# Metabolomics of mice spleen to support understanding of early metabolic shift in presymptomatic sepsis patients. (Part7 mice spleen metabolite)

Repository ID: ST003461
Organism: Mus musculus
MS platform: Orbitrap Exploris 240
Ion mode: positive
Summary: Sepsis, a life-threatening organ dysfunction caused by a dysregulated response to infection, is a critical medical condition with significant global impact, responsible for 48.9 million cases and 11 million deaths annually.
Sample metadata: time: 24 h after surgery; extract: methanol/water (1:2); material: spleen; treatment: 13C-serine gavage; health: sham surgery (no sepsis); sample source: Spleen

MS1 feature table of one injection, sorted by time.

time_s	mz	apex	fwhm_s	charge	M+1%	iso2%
412	683.729	2.8e5	3	3	116	-
413	364.224	5.6e5	6	-	-	-
413	316.166	1.9e6	3	1	19	-
413	352.166	8.8e5	3	-	-	-
413	488.637	6.0e5	3	3	95	-
413	241.068	3.9e5	3	-	-	-
414	267.132	1.9e6	3	-	-	-
414	200.128	1.4e6	3	-	-	-
414	547.266	1.0e6	3	1	31	-
414	386.238	5.4e5	3	-	-	-
414	274.137	5.1e5	3	-	-	-
414	140.107	3.8e5	3	-	-	-
414	740.453	3.6e5	3	2	96	-
414	411.200	3.1e5	3	-	-	-
415	331.163	1.7e6	3	1	17	-
415	553.360	9.5e5	3	-	-	-
415	348.723	6.4e5	3	-	-	-
415	696.438	6.2e5	3	-	-	-
415	228.232	5.6e5	3	-	-	-
415	357.236	5.2e5	3	-	-	-
415	173.081	4.5e5	3	-	-	-
415	548.327	3.8e5	5	3	71	-
415	234.133	3.3e5	3	-	-	-
415	511.347	2.4e6	3	1	22	-
415	283.142	1.6e6	3	1	13	-
415	72.081	9.3e5	3	-	-	-
415	213.160	9.0e5	3	-	-	-
415	589.290	6.9e5	3	-	-	-
415	609.015	6.0e5	3	-	-	-
415	373.245	4.6e5	3	-	-	-
415	185.165	4.5e5	3	-	-	-
415	348.195	4.5e5	3	-	-	-
415	523.822	3.5e5	3	-	-	-
415	413.098	3.0e5	3	-	-	-
415	72.082	2.9e5	3	-	-	-
416	408.251	6.3e5	3	-	-	-
416	498.804	4.5e5	5	2	74	-
416	370.177	3.2e5	3	-	-	-
417	343.165	1.8e6	3	1	24	-
417	613.741	1.5e6	3	-	-	-
417	766.925	1.4e6	3	2	68	-
417	613.942	1.3e6	3	-	-	-
417	276.180	1.1e6	3	-	-	-
417	614.142	1.0e6	3	-	-	-
417	613.541	9.6e5	3	-	-	-
417	766.674	9.0e5	3	2	150	-
417	379.249	7.4e5	3	-	-	-
417	365.147	7.2e5	3	-	-	-
417	608.124	5.3e5	3	-	-	-
417	614.343	4.8e5	3	-	-	-
417	750.862	3.4e5	3	2	85	-
417	370.736	3.1e5	3	2	54	-
417	759.402	1.8e6	3	1	56	-
417	607.923	6.2e5	3	-	-	-
417	478.266	5.8e5	3	2	55	-
417	330.239	5.6e5	2	-	-	-
417	785.156	4.6e5	3	-	-	-
417	294.179	4.6e5	3	-	-	-
417	227.175	4.4e5	3	-	-	-
417	784.906	4.4e5	3	2	51	-
417	607.723	4.0e5	3	-	-	-
417	115.075	3.2e5	11	-	-	-
417	272.197	3.1e5	3	-	-	-
417	367.732	3.1e5	2	-	-	-
418	301.152	2.0e6	3	1	15	-
418	794.378	7.6e5	4	2	92	-
418	180.102	6.8e5	3	-	-	-
418	430.264	4.8e5	3	-	-	-
418	713.127	4.3e5	3	2	50	-
418	231.135	4.2e5	3	-	-	-
418	391.177	4.1e5	3	-	-	-
418	663.881	4.0e5	3	-	-	-
418	453.344	3.8e5	3	-	-	-
418	415.292	2.9e5	5	-	-	-
418	933.346	2.7e5	3	-	-	-
419	219.063	2.0e6	3	-	-	-
419	247.111	1.0e6	3	-	-	-
419	179.070	8.8e5	3	-	-	-
419	401.262	7.6e5	3	2	41	-
419	105.033	4.7e5	3	-	-	-
419	682.337	3.9e5	3	2	76	-
419	712.876	3.7e5	3	2	127	-
419	763.421	8.1e5	3	-	-	-
419	777.411	7.3e5	3	2	49	-
419	610.938	5.4e5	3	-	-	-
419	763.672	5.3e5	3	-	-	-
419	311.142	5.1e5	3	-	-	-
419	381.211	5.0e5	4	1	27	-
419	611.139	4.3e5	3	-	-	-
419	777.160	4.2e5	3	2	146	-
419	763.923	3.5e5	3	-	-	-
419	436.210	3.4e5	3	-	-	-
419	763.171	3.4e5	5	1	68	-
419	611.339	2.9e5	3	-	-	-
419	610.738	2.9e5	3	-	-	-
420	113.060	2.3e6	2	-	-	-
420	366.236	1.4e6	3	1	18	-
420	320.207	1.2e6	3	-	-	-
420	213.160	7.1e5	3	-	-	-
420	324.190	4.5e5	3	-	-	-
421	219.123	1.9e6	3	-	-	-
421	318.181	1.2e6	3	-	-	-
421	352.166	1.0e6	3	-	-	-
421	423.275	9.0e5	3	2	50	-
421	530.829	8.8e5	3	2	52	-
421	241.105	7.3e5	3	-	-	-
421	583.649	4.6e5	3	3	88	-
421	541.821	4.6e5	3	2	51	-
421	236.149	4.3e5	3	-	-	-
421	277.129	3.6e5	3	-	-	-
421	299.110	3.6e5	3	-	-	-
421	340.163	3.0e5	3	-	-	-
421	252.207	2.8e5	3	-	-	-
421	693.348	2.1e6	4	2	84	-
421	491.579	1.4e6	3	3	80	-
421	462.568	9.4e5	4	3	71	-
421	227.212	4.1e5	3	-	-	-
421	691.864	4.0e5	3	2	50	-
421	116.107	3.5e5	3	-	-	-
421	346.234	2.9e5	3	-	-	-
422	277.158	2.6e6	3	1	11	-
422	445.288	1.0e6	3	2	43	-
422	747.855	6.6e5	3	2	83	-
422	299.140	6.1e5	3	-	-	-
422	717.142	4.3e5	3	-	-	-
422	378.239	3.7e5	4	-	-	-
422	212.176	3.1e5	3	-	-	-
422	316.223	2.8e5	3	-	-	-
423	276.126	8.2e5	3	-	-	-
423	111.117	7.1e5	3	-	-	-
423	275.160	5.7e5	3	-	-	-
423	297.142	5.6e5	3	-	-	-
423	69.070	5.3e5	3	-	-	-
423	716.891	2.9e5	3	2	109	-
423	467.301	8.8e5	3	2	46	-
423	203.121	5.6e5	4	-	-	-
423	342.238	5.5e5	3	-	-	-
423	364.233	5.0e5	3	-	-	-
423	543.387	4.2e5	3	-	-	-
424	788.409	1.5e6	3	2	48	-
424	788.659	1.2e6	3	-	-	-
424	788.158	7.5e5	3	1	51	-
424	720.646	4.8e5	3	2	62	-
424	325.222	4.6e5	5	-	-	-
424	631.129	3.8e5	3	-	-	-
424	630.928	3.7e5	3	-	-	-
424	453.344	3.7e5	3	-	-	-
424	720.396	3.2e5	3	2	126	-
424	576.718	3.0e5	3	-	-	-
425	588.321	3.5e5	3	3	110	-
425	281.184	2.4e6	3	1	13	-
425	769.243	1.2e6	4	-	-	-
425	769.334	1.1e6	3	1	34	23
425	769.425	1.1e6	3	1	32	27
425	489.315	8.7e5	3	2	53	-
425	705.224	8.4e5	3	1	40	-
425	845.766	7.1e5	5	2	140	-
425	769.517	6.6e5	3	1	63	-
425	768.970	5.9e5	4	-	-	-
425	819.149	5.1e5	4	-	-	-
425	705.140	4.8e5	3	-	-	-
425	939.851	4.8e5	3	-	-	-
425	705.057	4.5e5	4	3	73	-
425	769.698	4.4e5	3	1	69	-
425	939.739	4.3e5	4	3	116	-
425	484.313	4.2e5	3	-	-	-
425	846.468	4.1e5	4	1	71	-
425	769.607	3.7e5	4	-	-	-
425	358.270	3.5e5	3	-	-	-
425	940.183	3.3e5	5	-	-	-
425	818.947	3.3e5	5	2	50	-
425	443.743	3.1e5	3	2	54	-
425	506.295	2.9e5	3	-	-	-
425	705.474	2.8e5	4	1	62	-
425	744.772	2.8e5	4	-	-	-
426	846.066	1.2e6	3	1	21	17
426	769.152	1.2e6	4	1	24	26
426	845.966	1.1e6	4	-	-	-
426	846.166	1.0e6	4	1	20	23
426	845.866	9.8e5	3	2	55	-
426	769.061	9.7e5	4	-	-	-
426	88.022	7.6e5	3	-	-	-
426	263.149	6.9e5	3	-	-	-
426	285.131	4.8e5	3	-	-	-
426	819.048	4.4e5	3	-	-	-
426	770.608	3.9e5	3	1	38	-
426	706.391	3.3e5	4	-	-	-
426	819.250	3.1e5	3	-	-	-
426	806.169	3.0e5	3	-	-	-
426	846.568	3.0e5	5	2	80	-
426	578.298	3.0e5	3	-	-	-
426	600.279	2.9e5	3	1	45	-
426	280.175	2.8e5	3	-	-	-
426	806.419	2.8e5	3	-	-	-
427	241.204	2.4e6	3	2	31	-
427	228.232	1.6e6	3	1	15	-
427	511.328	8.5e5	3	2	49	-
427	167.107	3.8e5	21	-	-	-
427	245.138	3.6e5	3	-	-	-
427	293.186	1.7e6	3	-	-	-
427	366.236	1.3e6	3	1	20	-
427	533.341	7.9e5	3	2	63	-
427	213.160	5.6e5	3	-	-	-
428	159.065	2.4e6	4	-	-	-
428	219.138	8.8e5	3	-	-	-
428	280.238	5.5e5	3	-	-	-
428	628.022	4.6e5	3	-	-	-
428	301.162	3.7e5	3	-	-	-
428	315.168	3.4e5	3	-	-	-
429	229.227	1.0e6	3	-	-	-
429	555.354	7.9e5	3	2	60	-
429	366.176	7.8e5	3	-	-	-
429	373.090	6.3e5	3	-	-	-
429	335.134	6.0e5	3	-	-	-
429	229.143	4.6e5	3	-	-	-
429	658.883	3.4e5	3	2	82	-
429	332.197	3.2e5	3	-	-	-
429	552.843	2.8e5	3	-	-	-
429	577.367	7.0e5	3	2	49	-
429	241.141	4.8e5	4	-	-	-
429	169.122	4.3e5	6	-	-	-
429	186.149	2.9e5	4	-	-	-
430	514.360	1.4e6	3	1	31	-
430	223.130	5.2e5	5	-	-	-
430	107.085	4.8e5	5	-	-	-
430	321.131	4.8e5	3	-	-	-
430	830.556	2.9e5	3	-	-	-
431	599.380	5.6e5	3	2	55	-
431	378.238	3.1e5	3	-	-	-
431	69.045	5.9e5	93	-	-	-
431	621.393	4.7e5	3	2	52	-
432	189.073	9.7e5	42	-	-	-
432	117.091	3.6e5	6	-	-	-
432	228.149	3.6e5	3	-	-	-
433	273.167	6.5e5	5	-	-	-
433	207.159	3.6e5	5	-	-	-
433	643.407	3.3e5	3	2	73	-
433	331.142	5.2e5	3	-	-	-
433	233.115	3.8e5	3	-	-	-
433	665.420	3.6e5	3	-	-	-
435	332.197	2.4e6	3	1	19	-
435	155.047	1.8e6	3	-	-	-
435	103.039	1.2e6	3	-	-	-
435	177.112	1.1e6	3	-	-	-
435	354.179	9.7e5	3	-	-	-
435	327.170	8.6e5	3	-	-	-
435	199.094	8.3e5	3	-	-	-
435	127.015	7.2e5	3	-	-	-
435	121.049	4.9e5	3	-	-	-
435	98.984	4.2e5	3	-	-	-
435	101.060	3.9e5	9	-	-	-
435	366.181	4.4e5	3	-	-	-
436	179.107	1.1e6	5	-	-	-
436	88.022	1.1e6	3	-	-	-
436	181.071	8.3e5	3	-	-	-
436	163.061	7.8e5	4	-	-	-
436	189.037	6.3e5	3	-	-	-
436	179.961	5.7e5	3	-	-	-
436	133.065	3.6e5	3	-	-	-
436	142.123	3.0e5	5	-	-	-
437	211.094	1.2e6	3	-	-	-
437	151.112	9.7e5	4	-	-	-
437	223.130	8.2e5	4	-	-	-
437	133.101	7.3e5	3	-	-	-
437	203.128	6.7e5	3	-	-	-
437	171.102	5.9e5	3	-	-	-
437	123.117	5.8e5	8	-	-	-
437	189.112	5.7e5	4	-	-	-
437	202.144	5.4e5	4	-	-	-
437	93.070	5.4e5	3	-	-	-
437	183.102	4.8e5	5	-	-	-
437	744.388	4.8e5	3	-	-	-
437	745.057	3.1e5	3	-	-	-
437	231.207	2.2e6	3	-	-	-
437	725.380	2.0e6	3	3	97	-
437	225.043	1.1e6	3	-	-	-
437	842.053	8.0e5	3	-	-	-
437	842.252	7.8e5	3	-	-	-
437	842.451	5.5e5	3	-	-	-
437	265.035	4.1e5	3	-	-	-
438	367.238	2.1e6	3	1	24	-
438	204.105	8.7e5	3	-	-	-
439	452.241	3.8e5	3	-	-	-
439	891.439	3.6e5	3	2	134	-
439	195.138	3.6e5	7	-	-	-
439	842.655	3.3e5	7	-	-	-
439	101.096	2.1e6	3	-	-	-
439	172.133	1.9e6	4	-	-	-
439	227.125	1.7e6	3	-	-	-
439	185.114	1.2e6	3	-	-	-
439	155.107	8.9e5	6	-	-	-
439	195.099	6.7e5	3	-	-	-
439	83.085	6.5e5	3	-	-	-
439	173.117	4.2e5	5	-	-	-
439	109.101	4.1e5	15	-	-	-
439	88.076	3.6e5	73	-	-	-
439	154.123	3.3e5	3	-	-	-
440	358.270	2.4e6	3	-	-	-
440	380.252	1.3e6	3	-	-	-
440	213.160	3.2e5	3	-	-	-
441	129.091	7.7e5	3	-	-	-
442	780.201	1.8e6	3	-	-	-
442	780.401	1.6e6	3	-	-	-
442	780.000	1.4e6	3	-	-	-
442	198.149	9.1e5	3	-	-	-
442	780.600	8.8e5	3	-	-	-
442	779.799	6.9e5	3	1	70	-
442	186.149	6.3e5	4	-	-	-
442	651.367	4.2e5	3	-	-	-
443	89.071	1.6e6	3	-	-	-
443	177.127	1.0e6	3	-	-	-
443	222.146	1.9e6	3	-	-	-
443	207.159	1.4e6	3	-	-	-
443	183.138	1.2e6	3	-	-	-
443	201.149	5.9e5	3	-	-	-
443	151.097	5.6e5	3	-	-	-
444	95.085	1.2e6	3	-	-	-
444	261.127	1.1e6	3	-	-	-
444	225.043	8.0e5	2	-	-	-
445	798.676	8.4e5	5	-	-	-
445	828.427	2.5e6	4	-	-	-
445	767.838	2.1e6	3	-	-	-
445	828.188	1.9e6	5	1	62	-
445	457.339	1.9e6	4	-	-	-
445	767.878	1.7e6	5	1	62	-
445	767.249	1.6e6	4	-	-	-
445	768.985	1.1e6	4	-	-	-
445	767.322	9.4e5	3	3	196	-
445	770.836	5.9e5	7	-	-	-
446	739.775	2.6e6	3	-	-	-
446	766.841	2.5e6	3	3	124	-
446	862.779	2.4e6	3	-	-	-
446	767.803	2.2e6	4	-	-	-
446	862.945	2.1e6	4	-	-	-
446	862.987	2.1e6	4	-	-	-
446	350.181	2.1e6	3	-	-	-
446	796.719	1.9e6	3	-	-	-
446	900.203	1.9e6	3	-	-	-
446	739.489	1.9e6	3	2	51	-
446	739.920	1.9e6	3	-	-	-
446	941.119	1.8e6	3	-	-	-
446	767.765	1.8e6	4	-	-	-
446	739.812	1.7e6	5	-	-	-
446	900.289	1.7e6	3	-	-	-
446	355.137	1.5e6	3	-	-	-
446	739.847	1.4e6	5	-	-	-
446	798.447	1.3e6	5	-	-	-
446	941.211	1.3e6	5	-	-	-
446	767.399	1.2e6	3	3	143	-
446	794.796	1.2e6	4	-	-	-
446	769.282	1.2e6	4	-	-	-
446	863.654	1.1e6	3	-	-	-
446	796.872	1.1e6	3	-	-	-
446	862.524	1.1e6	5	-	-	-
446	767.690	1.0e6	3	3	81	-
446	900.028	9.6e5	5	-	-	-
446	766.469	9.4e5	3	3	98	-
446	799.602	8.4e5	5	-	-	-
446	863.609	7.3e5	3	-	-	-
446	203.086	5.8e5	7	-	-	-
447	202.078	2.3e6	6	-	-	-
447	862.903	2.1e6	3	-	-	-
447	796.257	2.1e6	5	2	56	-
447	862.736	2.0e6	4	-	-	-
447	941.029	2.0e6	2	-	-	-
447	900.422	1.9e6	3	-	-	-
447	900.118	1.7e6	4	-	-	-
447	900.246	1.6e6	6	-	-	-
447	941.166	1.6e6	5	-	-	-
447	828.547	1.5e6	2	-	-	-
447	714.198	1.5e6	4	-	-	-
447	941.304	1.3e6	4	-	-	-
447	798.562	1.1e6	5	-	-	-
447	768.580	7.9e5	4	-	-	-
447	806.053	6.0e5	4	-	-	-
447	714.129	1.3e6	5	-	-	-
447	815.168	9.3e5	4	-	-	-
447	741.129	8.7e5	5	-	-	-
447	796.913	6.4e5	5	-	-	-
448	309.227	1.7e6	5	-	-	-
448	706.887	9.3e5	2	-	-	-
450	937.844	7.7e5	3	-	-	-
450	938.177	5.7e5	3	-	-	-
450	563.310	5.0e5	3	-	-	-
450	167.107	4.8e5	11	-	-	-
451	965.744	2.1e6	3	-	-	-
451	965.494	2.0e6	3	2	100	-
451	966.246	1.2e6	3	-	-	-
451	772.798	7.3e5	5	-	-	-
451	563.109	6.4e5	3	-	-	-
451	773.202	4.7e5	7	-	-	-
451	155.107	8.1e5	5	-	-	-
451	772.597	7.1e5	3	-	-	-
451	772.998	6.0e5	3	-	-	-
451	293.196	5.5e5	3	-	-	-
452	101.060	2.9e5	14	-	-	-
453	88.021	5.6e5	3	-	-	-
453	225.043	2.7e5	11	-	-	-
453	212.165	1.3e6	3	-	-	-
454	236.072	2.3e6	3	-	-	-
